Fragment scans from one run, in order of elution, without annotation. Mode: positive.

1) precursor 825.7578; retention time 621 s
Major (>25%) at m/z 825.7623	551.4935.
Minor (<25%) at m/z 808.7333	608.5595	607.5560	580.5295	579.5271	578.5225	569.4590	554.5150	553.5087	552.4976	550.4909	549.4913	526.4810	525.4798	524.4730	523.4695	496.4471	495.4386.

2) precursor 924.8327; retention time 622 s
Major (>25%) at m/z 907.7758	651.5350	625.5188	603.5341	577.5190.
Minor (<25%) at m/z 627.5345	623.5037	601.5192	575.5034	339.2895	313.2534	287.2371	269.2265	203.1788.

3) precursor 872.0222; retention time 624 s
Major (>25%) at m/z 855.7400	599.5052	577.5177	575.5020	573.4874	551.5057.
Minor (<25%) at m/z 837.7291	616.6277	615.6202	614.6193	613.6071	601.5142	589.6086	588.5994	574.4865	565.5115	537.4825	313.2746	266.2747	265.2701	264.2642	262.2530.

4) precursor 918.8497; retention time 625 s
Major (>25%) at m/z 918.8611	614.8948	613.8909.
Minor (<25%) at m/z 615.8976	614.6220	612.8846	264.2678.

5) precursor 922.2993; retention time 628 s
Major (>25%) at m/z 922.3002.
Minor (<25%) at m/z 895.7620	649.5190	623.4996	601.5168	577.5179.

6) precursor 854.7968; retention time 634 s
Major (>25%) at m/z 854.7991	580.5272.
Minor (<25%) at m/z 837.7661	609.5656	599.5074	581.5307	579.5248	578.5226	577.5134	555.5143	554.5130	553.5081	552.5041	551.4999.

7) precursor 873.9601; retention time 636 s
Major (>25%) at m/z 603.5352	601.5175	600.5054	577.5187	576.5079	575.5027.
Minor (<25%) at m/z 859.7728	857.7542	856.8433	856.7443	617.6328	616.6321	615.6213	602.5243	599.5024	591.5311	578.5187	574.4880	573.4860	266.2744	265.2713	264.2694.

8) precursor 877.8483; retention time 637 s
Major (>25%) at m/z 604.5370	603.5336	580.5369	578.5204	577.5176	576.5067.
Minor (<25%) at m/z 860.7784	606.5505	579.5320	575.5035	265.2525.

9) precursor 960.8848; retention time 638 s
Major (>25%) at m/z 960.8879	907.7708	625.5145.
Minor (<25%) at m/z 943.7992	925.7880	627.5344	623.5022	605.5536	603.5330	601.5170	102.1282.

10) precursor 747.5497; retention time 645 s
Major (>25%) at m/z 747.5588	369.3506	319.1927.
Minor (<25%) at m/z 379.2146	337.2038	273.2588	215.1781	189.1633	184.0724	175.1475	151.1501	147.1158.

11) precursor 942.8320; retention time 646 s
Major (>25%) at m/z 925.8237	884.7734	645.5795	643.5635	601.5180.
Minor (<25%) at m/z 857.7520	671.5913	669.5755	655.5611	641.5502	631.5596	629.5470	627.5361	619.5631	617.5509	615.5334	603.5289	599.5014	591.5327	589.5181	577.5192	573.4877.

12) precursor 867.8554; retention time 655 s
Major (>25%) at m/z 580.5376	579.5337.

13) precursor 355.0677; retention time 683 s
Major (>25%) at m/z 355.0658	267.0008.
Minor (<25%) at m/z 299.1673	295.2636	295.2028	273.1851	252.9042	234.9138	199.0701	165.0693	159.1167	79.0562	73.0481.

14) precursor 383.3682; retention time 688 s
Major (>25%) at m/z 383.3665	301.1402.
Minor (<25%) at m/z 302.1442	301.2106.

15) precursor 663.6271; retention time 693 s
Major (>25%) at m/z 663.6254.
Minor (<25%) at m/z 661.5106	607.3880	603.9780	551.3538	551.3303	544.9099	543.9128	542.9202	526.8900	525.7655	495.2644	439.1989	383.1357.

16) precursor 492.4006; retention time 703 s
Major (>25%) at m/z 492.4038	102.1274.
Minor (<25%) at m/z 475.2962	419.2342	363.1767.

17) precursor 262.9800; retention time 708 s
Major (>25%) at m/z 262.9815	132.1383	104.9921.
Minor (<25%) at m/z 245.2207	235.0880	221.1272	219.0924	218.0883	207.0905	203.1111	203.0790	180.9762	180.0180	162.0056	161.0656	146.1550	143.0556	142.9752	111.0012	101.9492	101.0093	82.9988.

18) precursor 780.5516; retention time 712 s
Major (>25%) at m/z 780.5521.
Minor (<25%) at m/z 745.6202	721.4780	597.4839	575.5018	535.4763	184.0722	149.0233	146.9814.

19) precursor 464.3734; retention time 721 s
Major (>25%) at m/z 464.3711	74.0980.
Minor (<25%) at m/z 447.3626	447.1182	431.0840	429.1067	429.0851	404.8707	343.0160	341.0180	301.1385	223.0616	171.1369	88.1123.

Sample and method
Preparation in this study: Serum lipid extraction.
Run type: pooled QC
Method: LC-QTOF positive mode
Study: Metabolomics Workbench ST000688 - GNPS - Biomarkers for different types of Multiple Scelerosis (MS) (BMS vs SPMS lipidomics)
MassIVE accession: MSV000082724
